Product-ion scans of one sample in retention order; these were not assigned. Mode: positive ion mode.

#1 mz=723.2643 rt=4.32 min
strong (>30%): 184.075 362.138
medium (5-30%): 185.078 226.085 363.142 364.143
weak (<5%): 78.049 132.879 167.073 168.121 227.090 320.130 365.133 384.118

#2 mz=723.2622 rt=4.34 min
strong (>30%): 184.076 362.138
medium (5-30%): 185.077 226.085 363.141
weak (<5%): 58.934 167.073 183.068 183.988 303.189 320.127 352.741 364.148 365.150

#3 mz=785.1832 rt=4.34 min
strong (>30%): 382.045 424.059 425.065 426.060
medium (5-30%): 342.993 358.039 360.039 384.049 385.052 400.076 401.062 427.058 428.063 442.070

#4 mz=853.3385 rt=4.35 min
strong (>30%): 384.120 385.133 492.218 494.209
medium (5-30%): 172.027 195.965 282.137 343.247 344.672 386.075 437.249 493.222 495.220 721.284

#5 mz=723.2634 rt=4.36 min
strong (>30%): 184.076 362.138
medium (5-30%): 185.079 226.086 363.141 364.145
weak (<5%): 167.072 183.067 184.118 227.090 320.127 321.134 360.162

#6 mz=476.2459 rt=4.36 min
strong (>30%): 98.062 184.076 246.123 247.128 274.155 275.158 276.158 473.233
medium (5-30%): 126.070 155.099 180.111 181.119 371.197 476.251

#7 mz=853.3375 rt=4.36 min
strong (>30%): 384.121 492.213
medium (5-30%): 385.124 493.216 494.210 495.208
weak (<5%): 161.865 186.160 361.970 364.166 386.131 468.533 470.239 491.884

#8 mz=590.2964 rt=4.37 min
strong (>30%): 184.074 320.124 362.140 590.295
medium (5-30%): 132.991 199.115 259.190 287.207 349.109 384.111 453.775 460.097 544.181 572.306

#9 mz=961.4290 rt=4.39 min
strong (>30%): 492.213 493.214 494.209
medium (5-30%): 495.210
weak (<5%): 266.934 327.872 338.122 394.671 429.158 452.440 454.670 492.877 493.129 496.207

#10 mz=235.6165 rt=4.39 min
strong (>30%): 118.064 119.073 130.063 138.020 140.025 140.080 142.025 145.089 149.018 152.088 153.086 154.043 156.033 194.059

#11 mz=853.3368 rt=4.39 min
strong (>30%): 384.118 385.125
medium (5-30%): 288.926 315.981 321.221 377.159 379.067 386.126 387.135 492.210 493.209 494.212 572.958 603.263

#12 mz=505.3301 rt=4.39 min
strong (>30%): 505.332
medium (5-30%): 131.088 215.092 222.950 243.096 279.085 279.198 340.865 341.030 370.697 460.135 474.905 493.147 503.293

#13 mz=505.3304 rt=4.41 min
strong (>30%): 505.334
medium (5-30%): 146.093 200.104 250.736 257.028 274.076 278.868 287.152 310.801 315.839 339.870 358.047 419.808 501.108

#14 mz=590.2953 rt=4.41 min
strong (>30%): 590.299
medium (5-30%): 138.131 200.059 229.048 261.188 285.088 292.234 296.084 338.078 352.097 357.211 384.242 416.190 440.300

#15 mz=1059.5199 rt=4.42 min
strong (>30%): 590.300 591.303
medium (5-30%): 243.139 588.299 590.213 592.296 640.358
weak (<5%): 192.947 259.058 371.207 517.235 590.164 646.143 650.994

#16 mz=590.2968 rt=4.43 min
strong (>30%): 590.297
medium (5-30%): 95.082 139.134 150.129 168.138 177.091 206.155 219.006 259.176 297.040 474.236 475.247 572.299 573.279

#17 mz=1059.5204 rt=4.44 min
strong (>30%): 590.300 591.309 592.311
medium (5-30%): 337.181 343.268 363.102 386.301 496.214 590.130 600.600 621.738 692.238 710.195 835.888

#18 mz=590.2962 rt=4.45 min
strong (>30%): 590.303
weak (<5%): 150.125 160.105 200.068 202.091 229.129 259.173 261.186 308.067 320.943 338.080 339.129 357.218 517.192

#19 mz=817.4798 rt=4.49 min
strong (>30%): 590.301
medium (5-30%): 208.103 246.081 395.082 412.823 422.087 529.901 547.701 591.304 591.974 592.316 594.568 616.302 815.535

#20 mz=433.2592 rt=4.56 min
strong (>30%): 165.069 185.076 186.077
medium (5-30%): 86.114 156.100 164.060 184.073 212.945 223.021 248.186 285.068 289.013 377.213 431.262

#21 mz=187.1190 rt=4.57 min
strong (>30%): 91.057 120.953 165.068 170.051 183.065 185.066
medium (5-30%): 118.982 121.065 143.073 145.099 152.063 155.065 170.075 184.061

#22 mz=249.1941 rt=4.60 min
strong (>30%): 162.128 247.181 249.195
medium (5-30%): 46.014 48.057 91.054 113.110 131.118 143.118 176.142 192.934 202.145 205.170 231.173

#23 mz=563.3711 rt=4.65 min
strong (>30%): 563.375
medium (5-30%): 149.135 387.143 476.259 485.894 561.528
weak (<5%): 284.152 326.173 330.114 344.173 362.114 371.172 401.127 409.091

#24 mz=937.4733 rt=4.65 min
strong (>30%): 203.067
medium (5-30%): 204.069 205.073 247.182 451.254 452.257
weak (<5%): 107.969 139.127 154.959 183.062 184.073 202.998 297.913 336.083

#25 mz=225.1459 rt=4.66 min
strong (>30%): 105.072 108.060 109.065 122.074 156.078 177.089 185.932 195.103 210.127 225.147
medium (5-30%): 103.006 109.099 149.098 156.188

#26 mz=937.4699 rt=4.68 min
strong (>30%): 203.064 204.069 372.199 476.247
medium (5-30%): 302.907 303.680 372.116 403.018 451.253 452.278 460.168 477.223 492.244 819.573

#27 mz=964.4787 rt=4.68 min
strong (>30%): 203.067 371.198 451.246 476.248 477.251 492.234
medium (5-30%): 98.059 159.196 183.101 244.148 369.177 373.188 403.717 452.253

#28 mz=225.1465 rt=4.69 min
strong (>30%): 195.101 225.150
medium (5-30%): 93.068 97.129 101.954 107.085 121.063 141.016 149.096 165.123 171.103 177.091 210.124 219.820

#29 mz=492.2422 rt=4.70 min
strong (>30%): 203.067 244.145 492.244
medium (5-30%): 91.055 147.057 175.085 177.086 187.120 216.111 259.843 353.170 381.073 481.467 489.378

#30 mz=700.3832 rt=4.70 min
strong (>30%): 98.060 371.193 476.251 477.254
medium (5-30%): 106.063 112.076 134.884 158.961 246.146 342.115 342.159 343.161 372.179 372.206

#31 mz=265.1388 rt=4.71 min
strong (>30%): 100.077 113.108 138.119 142.126 144.134 153.813 164.131 168.960 169.092 174.127 202.148 217.171 218.170 219.130

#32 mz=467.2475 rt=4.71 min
strong (>30%): 203.067 217.168
medium (5-30%): 99.090 113.108 119.082 146.102 162.143 174.137 204.990 205.158 218.176 231.188 288.878 465.257

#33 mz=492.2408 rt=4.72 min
strong (>30%): 244.144 245.141 492.245
medium (5-30%): 109.049 147.057 149.082 175.086 176.092 216.120 231.137 244.031 302.167 326.171 373.181

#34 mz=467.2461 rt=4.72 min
strong (>30%): 217.171
medium (5-30%): 116.935 125.105 143.115 165.140 183.062 203.066 204.072 208.192 216.156 217.200 218.171 246.171 274.153

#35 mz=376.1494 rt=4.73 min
strong (>30%): 183.071 184.075
medium (5-30%): 107.079 111.028 125.005 131.072 137.049 155.053 155.080 166.019 185.083 191.108 197.075 261.100

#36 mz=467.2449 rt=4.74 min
strong (>30%): 125.110 203.066 217.169
medium (5-30%): 113.109 143.115 163.138 176.142 183.062 218.175 219.180 236.999 262.078 274.153 332.723

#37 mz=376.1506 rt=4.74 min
strong (>30%): 184.074
medium (5-30%): 67.008 104.034 139.056 145.103 146.883 149.135 167.075 181.106 243.092 265.125 313.213 326.231 364.815

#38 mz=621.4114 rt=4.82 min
strong (>30%): 148.048 215.021 339.158 371.193 383.260 441.073 450.811 452.821 456.156 466.862 503.320 504.915 538.808 552.976

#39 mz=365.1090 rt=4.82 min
strong (>30%): 173.028 186.038 188.055
medium (5-30%): 119.082 176.057 185.075 191.064 200.051 212.061 275.063 307.028 322.156 330.219 336.081

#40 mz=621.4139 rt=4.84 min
strong (>30%): 621.417
weak (<5%): 123.116 124.083 152.149 163.098 173.091 237.060 242.953 246.793 322.020 333.940 512.993 577.961 612.429

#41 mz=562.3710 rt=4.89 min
strong (>30%): 103.088 103.115 123.121 189.891 215.025 219.172 222.146 250.179 251.193 261.058 278.922 301.939 362.272 363.277

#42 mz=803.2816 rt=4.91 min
strong (>30%): 433.111 434.112 435.110
medium (5-30%): 132.989 165.128 255.120 342.922 368.054 425.796 432.881 436.103 451.117 468.529 803.279

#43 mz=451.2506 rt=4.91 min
strong (>30%): 201.044 203.069
medium (5-30%): 178.842 194.905 202.060 204.066 204.097 218.171 271.096 273.086 285.105 299.853 303.125 304.140

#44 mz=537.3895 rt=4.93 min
strong (>30%): 107.971 128.950 179.969 186.089 251.127 281.120 285.004 317.139 417.161 429.921 432.297 477.280 517.385 537.393

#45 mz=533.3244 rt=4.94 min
strong (>30%): 159.064 184.002 221.037 224.919 263.117 321.121 330.045 351.907 352.826 390.168 429.287 487.321 491.142 533.324

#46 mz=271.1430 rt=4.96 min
strong (>30%): 104.061 117.066 120.946 123.048 147.110 154.961 159.022 165.079 165.135 166.071 178.937 181.100 227.112 242.184

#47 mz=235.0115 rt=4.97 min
strong (>30%): 104.055 106.066 106.991 122.002 131.049 133.039 138.033 148.075 150.026 162.068 176.031 198.912 204.934 235.015

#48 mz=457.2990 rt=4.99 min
strong (>30%): 183.060 203.067
medium (5-30%): 201.048 204.070
weak (<5%): 59.977 113.108 132.079 140.926 184.064 184.107 197.055 202.054 208.200 234.993

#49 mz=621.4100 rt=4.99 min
strong (>30%): 619.411 621.410
medium (5-30%): 147.937 161.116 210.958 239.100 307.250 315.097 341.195 450.148 505.072 512.849 605.379 619.121

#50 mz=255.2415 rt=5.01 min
strong (>30%): 131.119 168.178 255.240
medium (5-30%): 53.064 77.018 97.992 117.051 128.096 165.020 167.049 181.009 181.924 183.072 237.226

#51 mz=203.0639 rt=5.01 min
strong (>30%): 163.049 182.051 183.061 184.066 201.050
medium (5-30%): 63.947 113.040 114.955 146.955 161.038 183.023 188.052 195.035 203.063

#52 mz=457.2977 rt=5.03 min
strong (>30%): 183.060 203.067
medium (5-30%): 184.065 201.050 204.071
weak (<5%): 53.926 128.111 143.132 173.943 188.047 200.975 202.058 240.128 355.437

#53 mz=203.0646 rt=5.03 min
strong (>30%): 64.958 116.058 142.065 200.831 201.049
medium (5-30%): 101.948 159.969 176.039 183.065 184.061 203.066

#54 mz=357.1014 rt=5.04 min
strong (>30%): 97.927 124.041 150.067 158.051 176.943 186.081 194.782 208.071 210.093 212.085 230.083 232.093 258.069 276.082

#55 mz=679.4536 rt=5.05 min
strong (>30%): 679.456
medium (5-30%): 139.070 244.052 328.950 372.135 439.111 486.169 488.766 512.844 577.233 598.115 626.143 659.701 677.305

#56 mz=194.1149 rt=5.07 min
strong (>30%): 134.060 150.053 151.062 166.089
medium (5-30%): 66.063 104.044 122.054 139.072 150.079 163.110 164.070 171.031 178.081 179.092

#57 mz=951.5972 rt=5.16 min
strong (>30%): 437.191 438.201
medium (5-30%): 147.059 256.196 257.111 287.048 303.120 314.691 394.774 397.987 437.264 508.895 537.388 669.610

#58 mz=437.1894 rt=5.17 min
strong (>30%): 437.193
medium (5-30%): 122.105 145.044 164.915 169.054 177.071 179.033 217.888 229.971 295.133 303.120 325.875 335.900 365.907

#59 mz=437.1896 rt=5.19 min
strong (>30%): 437.191
medium (5-30%): 94.979 119.085 125.001 131.024 166.035 179.055 185.009 233.902 237.079 244.112 269.068 303.123
weak (<5%): 327.354

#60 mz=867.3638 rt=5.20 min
strong (>30%): 453.167 454.169
medium (5-30%): 390.153 437.192 455.168
weak (<5%): 275.023 345.263 355.366 404.078 451.258 456.942 457.175 470.098 614.895

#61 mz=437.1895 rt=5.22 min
strong (>30%): 437.191
medium (5-30%): 101.029 110.978 119.093 140.980 146.025 157.065 173.088 232.914 259.055 289.166 303.117 304.121 313.826

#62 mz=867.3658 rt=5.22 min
strong (>30%): 453.165
medium (5-30%): 153.999 203.059 210.114 235.940 286.091 365.169 380.258 437.189 454.173 456.162 510.867 602.935 676.038

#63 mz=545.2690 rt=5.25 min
strong (>30%): 183.058 203.066 297.087
medium (5-30%): 176.036 201.051 230.952 231.143 251.067 258.088 260.948 277.075 298.089 342.225 480.088

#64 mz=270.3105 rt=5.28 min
strong (>30%): 141.009 143.004 270.309
medium (5-30%): 95.086 109.098 113.015 133.915 135.111 151.137 168.138 171.106 173.120 192.967 195.126

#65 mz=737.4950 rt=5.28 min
strong (>30%): 737.498
medium (5-30%): 155.077 249.093 271.043 315.068 325.121 356.210 358.200 426.029 438.197 448.898 502.155 515.805 526.209

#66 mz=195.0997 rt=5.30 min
strong (>30%): 70.880 95.051 101.950 116.931 118.934 120.973 121.029 122.034 128.980 149.052
medium (5-30%): 107.907 116.073 150.055

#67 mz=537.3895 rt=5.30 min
strong (>30%): 232.088 279.178 537.397
medium (5-30%): 137.022 197.978 244.145 257.184 265.145 279.098 305.031 323.128 349.019 362.113 378.195

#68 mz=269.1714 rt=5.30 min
strong (>30%): 115.010 139.075 141.010 149.133 195.138
medium (5-30%): 105.082 109.106 111.083 113.012 134.113 142.015 153.080 165.074 184.113

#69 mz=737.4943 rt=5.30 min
strong (>30%): 737.497
medium (5-30%): 107.973 409.135 409.719 452.097 508.230 523.273 614.035 653.022
weak (<5%): 335.065 367.981 638.818 640.086 698.006

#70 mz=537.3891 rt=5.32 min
strong (>30%): 537.396
medium (5-30%): 136.975 202.111 223.015 249.090 268.201 273.180 291.159 308.038 335.178 337.214 388.134 473.248 497.211

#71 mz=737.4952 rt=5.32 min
strong (>30%): 737.500
medium (5-30%): 162.968 196.059 197.144 239.965 261.102 379.869 438.192 488.815 552.068 560.076 598.845 725.907
weak (<5%): 482.061

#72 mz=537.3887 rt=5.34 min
strong (>30%): 537.393
medium (5-30%): 110.061 136.977 205.079 235.924 237.155 265.138 275.079 320.140 357.657 399.867 421.309 436.923 535.863

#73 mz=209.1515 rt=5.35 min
strong (>30%): 86.035 119.086 123.026 123.118 130.979 133.099 135.078 135.116 139.077 141.903 161.958 179.103 184.075 194.130

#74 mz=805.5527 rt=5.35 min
strong (>30%): 291.157 336.922 489.946 537.392 538.397
medium (5-30%): 158.961 209.062 220.934 240.122 295.095 539.421 540.398 635.180 652.365

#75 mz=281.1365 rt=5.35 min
strong (>30%): 102.866 132.970 133.066 134.074 157.004 159.071 160.987 185.116 254.199 262.220
medium (5-30%): 139.940 164.987 221.135 257.816

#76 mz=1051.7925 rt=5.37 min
strong (>30%): 537.391
medium (5-30%): 158.961 312.252 341.891 399.327 410.340 437.182 472.933 503.115 509.776 538.401 539.400 597.849 675.677

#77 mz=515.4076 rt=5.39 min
strong (>30%): 104.997 115.018 115.034 133.060 143.016 144.017 250.216 271.132 307.072 326.131 347.148 382.077 392.890 513.386

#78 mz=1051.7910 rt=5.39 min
strong (>30%): 537.394
medium (5-30%): 129.050 447.079 447.429 490.706 526.580 538.275 538.398 539.403 540.411 752.669 1019.720
weak (<5%): 220.931 297.336

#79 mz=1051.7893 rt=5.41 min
strong (>30%): 537.395 538.395
medium (5-30%): 392.314 529.851 539.394 844.711
weak (<5%): 129.050 338.253 369.196 426.165 426.198 539.325 540.395 900.399

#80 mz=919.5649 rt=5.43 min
strong (>30%): 328.197 343.180 353.230 405.191 453.942 565.967 566.962 677.975 678.965 683.001 715.403 748.143 790.000 790.984

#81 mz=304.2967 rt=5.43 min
strong (>30%): 91.052 212.233
medium (5-30%): 68.895 91.075 92.063 95.090 117.068 152.083 159.079 161.096 184.110 218.185 218.933 278.154

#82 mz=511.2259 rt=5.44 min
strong (>30%): 421.201
medium (5-30%): 219.042 233.975 251.020 280.926 329.330 356.906 382.014 403.170 405.231 408.189 422.205 439.227 475.173

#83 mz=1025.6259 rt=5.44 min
strong (>30%): 537.394 538.392
medium (5-30%): 369.219 421.196 422.206 437.196 511.236 539.393 540.408
weak (<5%): 109.105 226.998 294.012 504.070 554.809

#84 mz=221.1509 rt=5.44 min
strong (>30%): 95.086 107.044 107.065 123.043 129.070 145.055 153.003 161.095 163.019 173.096 179.924 189.028 193.111 205.127

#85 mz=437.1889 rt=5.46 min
strong (>30%): 105.072 133.062 303.118 437.192
medium (5-30%): 124.992 127.832 134.060 135.091 155.060 211.059 285.051 287.113 293.047 433.286

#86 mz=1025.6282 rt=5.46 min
strong (>30%): 537.392
medium (5-30%): 421.201 511.242 538.401 539.400 540.399
weak (<5%): 248.230 355.137 363.816 401.063 423.134 457.730 539.279 708.955

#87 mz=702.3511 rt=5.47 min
strong (>30%): 135.043 190.159 202.087 312.108 399.244 400.249 464.151 601.270 602.274 603.268 702.350
medium (5-30%): 166.123 437.207 466.147

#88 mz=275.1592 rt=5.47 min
strong (>30%): 101.954 106.070 107.073 109.063 111.060 140.983 149.094 163.116 164.982 177.152 190.156 191.166 200.099 214.916

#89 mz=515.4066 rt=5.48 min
strong (>30%): 76.884 89.003 89.016 115.021 143.017 143.099 144.018 161.023 249.065 289.149 289.183 377.144 416.344
medium (5-30%): 179.100

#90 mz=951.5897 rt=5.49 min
strong (>30%): 435.185 437.189 438.199 439.193 537.396
medium (5-30%): 147.054 202.074 216.911 225.164 275.948 353.006 538.401 667.732 686.391

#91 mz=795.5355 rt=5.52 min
strong (>30%): 795.540
medium (5-30%): 109.045 138.138 158.966 184.075 311.100 331.204 394.137 399.168 423.097 524.686 539.397 574.097 617.815

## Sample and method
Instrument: maXis
Preparation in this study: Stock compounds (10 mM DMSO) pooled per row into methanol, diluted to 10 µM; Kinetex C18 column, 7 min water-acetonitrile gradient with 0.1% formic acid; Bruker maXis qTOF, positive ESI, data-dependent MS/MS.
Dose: 10 µM
Extract: methanol
Run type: standard
Dataset: NIH Pharmacologically Active Library
